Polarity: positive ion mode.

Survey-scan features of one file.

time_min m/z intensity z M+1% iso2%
17.73 432.339 5.4e1 - - -
17.73 229.142 4.8e1 - - -
17.74 495.452 1.6e2 - - -
17.74 629.546 1.5e2 - - -
17.74 584.481 1.5e2 - - -
17.74 567.553 1.5e2 - - -
17.74 477.405 1.4e2 - - -
17.74 559.478 1.4e2 - - -
17.74 419.328 1.4e2 - - -
17.74 641.537 1.3e2 - - -
17.74 685.579 1.2e2 - - -
17.74 431.329 1.1e2 - - -
17.74 651.634 1.1e2 - - -
17.74 434.363 1.0e2 - - -
17.74 436.383 1.0e2 - - -
17.74 469.434 9.6e1 - - -
17.74 711.607 8.5e1 - - -
17.74 584.593 8.2e1 - - -
17.74 379.301 8.0e1 - - -
17.74 555.554 7.8e1 - - -
17.74 689.523 7.7e1 - - -
17.74 472.376 6.2e1 - - -
17.74 611.171 5.2e1 - - -
17.75 640.550 1.5e2 - - -
17.75 627.525 1.4e2 - - -
17.75 712.615 1.3e2 - - -
17.75 499.393 1.2e2 - - -
17.75 515.421 1.1e2 - - -
17.75 692.671 1.1e2 - - -
17.75 661.622 1.1e2 - - -
17.75 583.581 9.6e1 - - -
17.75 313.231 9.4e1 - - -
17.75 556.573 6.5e1 - - -
17.75 570.586 5.4e1 - - -
17.75 816.613 4.9e1 - - -
17.75 685.191 4.4e1 - - -
17.75 355.281 4.3e1 - - -
17.76 485.375 1.5e2 - - -
17.76 464.407 1.5e2 - - -
17.76 475.387 1.4e2 - - -
17.76 638.634 1.4e2 - - -
17.76 585.481 1.4e2 - - -
17.76 463.389 1.4e2 - - -
17.76 451.394 1.3e2 - - -
17.76 489.403 1.2e2 - - -
17.76 407.328 1.1e2 - - -
17.76 669.566 1.0e2 - - -
17.76 461.374 1.0e2 - - -
17.76 681.590 8.9e1 - - -
17.76 597.602 8.8e1 - - -
17.76 425.370 8.4e1 - - -
17.76 435.362 8.2e1 - - -
17.76 456.434 7.2e1 - - -
17.76 523.847 6.6e1 - - -
17.76 693.684 6.0e1 - - -
17.76 907.232 4.6e1 - - -
17.77 587.503 1.6e2 - - -
17.77 642.567 1.6e2 - - -
17.77 543.444 1.5e2 - - -
17.77 527.425 1.5e2 - - -
17.77 481.434 1.4e2 - - -
17.77 476.407 1.4e2 - - -
17.77 643.556 1.4e2 - - -
17.77 453.403 1.3e2 - - -
17.77 421.344 1.2e2 - - -
17.77 461.368 1.2e2 - - -
17.77 459.346 1.2e2 - - -
17.77 690.666 1.2e2 - - -
17.77 443.332 1.1e2 - - -
17.77 449.372 1.1e2 - - -
17.77 702.665 1.0e2 - - -
17.77 486.391 9.0e1 - - -
17.77 697.597 9.0e1 - - -
17.77 716.531 7.4e1 - - -
17.77 368.305 7.1e1 - - -
17.77 291.251 5.6e1 - - -
17.77 352.299 5.1e1 - - -
17.77 547.483 1.5e2 - - -
17.77 619.574 1.5e2 - - -
17.77 678.668 1.3e2 - - -
17.77 433.346 1.1e2 - - -
17.77 437.377 9.9e1 - - -
17.77 322.291 9.1e1 - - -
17.77 431.321 8.9e1 - - -
17.77 442.421 6.5e1 - - -
17.77 816.625 6.3e1 - - -
17.77 497.373 6.1e1 - - -
17.77 612.626 5.9e1 - - -
17.77 705.687 5.2e1 - - -
17.77 791.596 5.1e1 - - -
17.77 742.577 4.5e1 - - -
17.78 493.437 1.5e2 - - -
17.78 409.343 1.1e2 - - -
17.78 703.540 1.1e2 - - -
17.78 616.456 1.1e2 - - -
17.78 568.466 1.0e2 - - -
17.78 687.619 8.6e1 - - -
17.78 610.174 6.9e1 - - -
17.79 423.354 9.5e1 - - -
17.79 660.477 5.9e1 - - -
17.80 484.815 8.6e1 - - -
17.81 659.609 1.2e2 - - -
17.82 379.788 1.0e2 - - -
17.82 104.009 9.8e1 - - -
17.82 117.964 6.5e1 - - -
17.83 183.963 1.5e2 - - -
17.83 137.970 6.4e1 - - -
17.83 429.752 6.0e1 - - -
17.84 284.834 1.5e2 - - -
17.84 158.006 1.5e2 - - -
17.84 148.939 6.9e1 - - -
17.85 156.973 9.7e1 - - -
17.85 398.754 5.8e1 - - -
17.85 132.941 4.2e1 - - -
17.85 189.962 3.6e1 - - -
17.86 130.010 9.6e1 - - -
17.86 194.975 4.0e1 - - -
17.87 277.860 1.2e2 - - -
17.87 199.987 7.7e1 - - -
17.87 271.883 6.9e1 - - -
17.87 512.808 4.8e1 - - -
17.88 303.877 1.4e2 - - -
17.88 241.882 1.1e2 - - -
17.88 138.996 5.6e1 - - -
17.88 163.994 5.6e1 - - -
17.88 318.880 4.8e1 - - -
17.88 143.044 4.0e1 - - -
17.88 183.987 8.8e1 - - -
17.88 247.944 8.2e1 - - -
17.88 126.965 4.8e1 - - -
17.89 190.982 7.8e1 - - -
17.89 180.992 6.1e1 - - -
17.89 102.015 5.5e1 - - -
17.89 109.022 4.9e1 - - -
17.90 110.522 8.3e1 - - -
17.91 184.986 9.1e1 - - -
17.91 155.988 7.7e1 - - -
17.91 253.841 3.9e1 - - -
17.92 142.964 1.5e2 - - -
17.92 275.889 1.1e2 - - -
17.92 125.965 6.9e1 - - -
17.92 260.875 4.9e1 - - -
17.92 375.789 3.9e1 - - -
17.93 453.775 6.0e1 - - -
17.93 146.977 5.3e1 - - -
17.93 199.989 5.0e1 - - -
17.93 371.792 4.5e1 - - -
17.94 171.995 1.1e2 - - -
17.94 259.890 1.1e2 - - -
17.94 254.862 7.8e1 - - -
17.94 301.893 5.3e1 - - -
17.94 148.470 3.5e1 - - -
17.94 300.892 8.2e1 - - -
17.95 304.890 1.1e2 - - -
17.96 408.780 1.4e2 - - -
17.96 155.992 7.9e1 - - -
17.96 153.002 5.9e1 - - -
17.97 147.971 1.3e2 - - -
17.97 276.896 6.8e1 - - -
17.97 263.865 6.7e1 - - -
17.97 140.962 5.9e1 - - -
17.97 112.961 5.3e1 - - -
17.97 509.702 5.2e1 - - -
17.97 230.883 3.7e1 - - -
17.98 285.891 8.3e1 - - -
17.98 453.768 7.0e1 - - -
17.98 270.889 5.0e1 - - -
17.98 244.871 4.8e1 - - -
17.98 481.717 4.6e1 - - -
17.98 597.630 4.2e1 - - -
17.99 288.889 5.9e1 - - -
17.99 318.791 6.8e1 - - -
17.99 200.997 5.3e1 - - -
17.99 361.793 4.7e1 - - -
17.99 140.997 3.6e1 - - -
18.00 363.786 1.6e2 - - -
18.01 114.968 1.2e2 - - -
18.01 271.888 5.1e1 - - -
18.03 152.999 4.2e1 - - -
18.05 140.958 5.3e1 - - -
18.06 126.970 4.5e1 - - -
18.08 143.965 7.9e1 - - -
18.08 140.956 4.3e1 - - -
18.08 183.985 4.0e1 - - -
18.08 117.937 3.7e1 - - -
18.10 244.869 4.0e1 - - -
18.10 130.011 3.6e1 - - -
18.14 156.969 4.3e1 - - -
18.14 184.988 3.7e1 - - -
18.15 115.967 5.2e1 - - -
18.15 140.958 3.8e1 - - -
18.16 246.860 1.4e2 - - -
18.19 276.896 3.5e1 - - -
18.25 246.862 1.3e2 1 12 -
18.27 145.930 4.0e1 - - -
18.33 139.965 7.5e1 - - -
18.37 159.967 5.3e1 - - -
18.42 114.967 3.9e1 - - -
18.43 186.958 5.0e1 - - -
18.46 258.882 5.1e1 - - -
